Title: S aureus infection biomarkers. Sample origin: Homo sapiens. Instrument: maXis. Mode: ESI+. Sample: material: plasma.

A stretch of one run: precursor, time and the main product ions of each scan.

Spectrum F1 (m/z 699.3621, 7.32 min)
184.0720 100
699.3641 65
103.0738 17
133.0840 17
191.1304 12
177.1078 10
187.1335 9
145.0654 9
129.0884 8
147.0463 8
221.1391 7
143.1041 7
147.0984 6
447.2796 6

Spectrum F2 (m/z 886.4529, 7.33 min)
299.0605 100
300.0623 20
301.0579 14
281.0508 12
177.1110 12
133.0855 10
627.5281 10
89.0605 8
147.0444 7
323.0994 6
282.0544 5
325.0733 4
886.4498 4

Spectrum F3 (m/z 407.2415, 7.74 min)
407.2413 100
184.0729 40
264.2680 16
125.0001 7
351.1756 5
262.2544 4
185.0765 3
189.0089 3
93.0668 3
107.0836 2
135.1133 2
95.0854 2
161.0150 2
185.0100 2

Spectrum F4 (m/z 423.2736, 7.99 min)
423.2740 100
343.2035 13
184.0708 9
163.0181 7
361.2057 6
189.0023 6
421.2614 5
131.0008 5
95.0896 4
368.2087 4
403.3136 4
199.0857 4
157.0160 4
185.0762 4

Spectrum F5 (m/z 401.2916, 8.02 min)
169.0866 100
197.0801 91
151.0759 60
123.0813 53
184.0742 35
141.0901 22
264.2706 10
339.2159 9
198.0835 9
337.2002 8
170.0884 6
153.0587 6
262.2558 5
81.0714 5

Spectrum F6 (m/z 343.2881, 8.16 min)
184.0720 100
264.2680 49
125.0028 11
265.2720 9
82.0683 9
323.1185 5
80.0587 5
96.0801 5
98.9846 5
108.0896 5

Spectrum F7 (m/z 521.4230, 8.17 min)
184.0729 100
161.1331 24
111.0451 18
279.2328 17
221.1541 15
135.1160 14
391.3569 13
104.1072 11
147.0818 11
245.1843 10
107.0838 9
163.1472 9
101.0588 9
147.1158 9

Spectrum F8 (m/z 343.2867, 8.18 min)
184.0722 100
264.2708 26
124.9999 18
185.0726 6
265.2666 5
91.0561 4

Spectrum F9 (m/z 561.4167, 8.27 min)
561.4113 100
337.2340 11
339.2499 10
559.3975 10
281.1716 8
559.1501 4
239.0531 4
124.9981 4
283.1864 4
184.0688 3
166.9928 3
337.2034 3
559.1141 3
559.5576 3

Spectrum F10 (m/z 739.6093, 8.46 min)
184.0733 100
381.2984 69
382.2995 17
185.0779 5
601.5167 5

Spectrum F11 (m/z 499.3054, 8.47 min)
499.3062 100
184.0745 13
497.2920 10
221.0459 3
193.0517 3
195.0681 3
434.4047 3
109.1023 3
131.0830 3
257.1108 2
173.1286 2
228.1175 2
211.0759 2
240.0507 2

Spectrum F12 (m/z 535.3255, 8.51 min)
535.3265 100
279.1556 10
480.2678 8
479.2682 7
184.0748 6
195.0622 4
425.2101 3
138.1085 3
165.1296 3
107.0637 3
135.0795 2
209.0863 2
147.1042 2
282.2534 2

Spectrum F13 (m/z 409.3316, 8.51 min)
184.0733 100
264.2683 52
163.0155 23
163.0781 17
177.0905 10
201.1269 9
125.0007 9
151.0784 9
219.1315 8
174.9865 8
130.9994 8
189.0036 8
185.0453 8
86.0982 7

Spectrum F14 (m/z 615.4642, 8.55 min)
615.4640 100
613.4512 13
207.0681 7
599.4743 5
337.2372 5
506.3560 5
338.2327 4
279.0528 4
340.2610 4
251.0604 4
279.2342 4
251.0327 3
147.1204 3
295.1955 3

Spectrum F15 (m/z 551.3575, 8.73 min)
551.3563 100
549.3410 52
493.2719 13
495.2911 7
549.4631 5
189.0050 5
496.3064 4
107.0873 4
149.0626 4
398.3206 4
175.1309 4
371.3478 4

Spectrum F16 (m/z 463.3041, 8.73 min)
463.3029 100
351.1775 38
352.1794 11
277.2157 5
225.0213 5
353.1860 5
149.0043 5
184.0692 4
281.0450 4
277.0962 4
407.2358 4

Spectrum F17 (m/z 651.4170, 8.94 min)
651.4114 100
184.0715 18
649.3882 16
391.1958 12
594.3400 6
373.1776 4
371.1779 4
595.3316 3
191.0063 3
165.9850 3
330.1387 3

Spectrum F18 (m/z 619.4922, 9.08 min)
540.0080 100
339.2503 77
619.4929 74
617.4801 45
477.9929 39
558.0204 36
455.9879 22
337.2353 18
393.9752 18
475.9940 17
413.9779 15
415.9724 13
340.2539 13
331.9532 12

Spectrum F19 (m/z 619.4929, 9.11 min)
339.2515 100
619.4929 78
540.0089 57
617.4797 32
477.9922 22
558.0215 18
337.2350 15
340.2551 15
393.9721 14
455.9889 13
475.9941 13
413.9759 10
415.9735 9
331.9552 8

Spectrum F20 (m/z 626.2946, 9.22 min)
623.0352 100
624.0361 32
541.0175 12
478.9985 8
559.0198 5
456.9925 5
415.9691 5
331.9547 4
558.0199 4
622.0295 4

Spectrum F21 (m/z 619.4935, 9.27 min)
540.0079 100
339.2502 83
619.4925 73
477.9917 39
558.0175 29
393.9708 20
455.9907 20
475.9973 19
415.9731 12
413.9771 11
331.9558 11
337.2329 9
340.2544 9
289.9419 8

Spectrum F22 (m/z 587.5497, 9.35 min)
587.5508 100
558.0189 6
184.0744 3
299.1309 3
104.1012 2
299.0666 2
285.9603 2

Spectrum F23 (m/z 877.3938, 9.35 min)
184.0734 100
877.3925 48
147.0463 16
191.0717 6
185.0751 5

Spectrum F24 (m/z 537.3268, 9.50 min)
253.0428 100
309.1047 95
365.1682 72
282.2787 35
310.1098 22
499.2801 19
254.0446 16
421.2236 10
366.1711 10
147.1170 7
327.1157 7
422.2366 5
383.1825 5
271.0518 5

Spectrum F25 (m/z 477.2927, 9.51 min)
253.0424 100
309.1053 43
365.1652 19
310.1094 13
254.0483 12
177.0106 7
147.1179 7
271.0528 6
251.0520 5
366.1651 5

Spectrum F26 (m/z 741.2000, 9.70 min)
299.0602 100
184.0720 78
167.0557 57
359.0304 38
239.0933 37
149.0443 25
225.0432 19
355.0691 19
344.9764 18
599.5027 18
300.0618 16
301.0629 16
415.0386 14
360.0346 12

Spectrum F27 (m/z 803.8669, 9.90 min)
184.0723 100
147.0485 15
803.8604 13
146.9822 9
621.4668 6
191.0712 6
747.4897 6
185.0727 6
601.5222 6
622.4977 5
225.0396 5
623.5063 5
745.4764 5
299.0637 5

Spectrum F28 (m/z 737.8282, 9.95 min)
184.0709 100
185.0780 48
186.0776 17
164.0094 15
737.8237 14
597.4802 12
147.0513 9
735.5280 9
165.0568 8
149.1290 7
284.2694 7
735.5851 7
120.9663 6
313.2729 6

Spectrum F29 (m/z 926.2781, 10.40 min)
355.0707 100
299.0628 47
359.0291 44
285.0127 28
356.0702 26
360.0304 23
429.0900 23
371.1045 22
372.0994 17
373.0887 16
361.0235 16
223.0625 16
239.0967 15
445.1217 15

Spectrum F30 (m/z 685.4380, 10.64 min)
685.4391 100
685.2895 2

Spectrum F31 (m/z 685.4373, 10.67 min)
685.4385 100
685.2775 1
685.2178 1

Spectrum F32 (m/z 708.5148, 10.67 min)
551.3314 100
607.3934 81
495.2679 67
663.4539 65
552.3355 41
608.3985 33
664.4526 30
496.2721 26
439.2009 24
609.3848 8
553.3376 8
440.2061 7
608.3388 6
497.2604 5

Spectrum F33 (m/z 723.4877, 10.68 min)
685.4382 100
551.3309 39
607.3913 37
495.2636 33
496.2695 20
686.4412 18
552.3348 18
608.3959 16
663.4616 15
664.4536 8
439.2058 7

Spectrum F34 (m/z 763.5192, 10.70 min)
184.0736 100
101.0703 45
185.0745 15
760.5820 7
102.0620 6
495.2604 6
299.0677 5

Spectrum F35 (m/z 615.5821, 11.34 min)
615.5861 100
559.5222 15

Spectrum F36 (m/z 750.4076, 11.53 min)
709.3834 100
710.3900 50
711.3845 43
712.3888 11
709.2585 5

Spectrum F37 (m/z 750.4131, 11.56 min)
709.3837 100
711.3779 54
710.3885 38
712.3800 14
750.4111 6
710.3064 4
709.2584 4

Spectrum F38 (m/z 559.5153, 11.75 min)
559.5186 100
559.3872 11

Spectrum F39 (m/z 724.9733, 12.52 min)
701.9584 100
703.9591 51
683.9467 34
702.9626 21
711.9556 15
681.9526 11
724.9744 10
685.9550 10
602.0086 9
713.9561 8
622.0289 8
582.0155 6
282.8839 6
581.9575 4
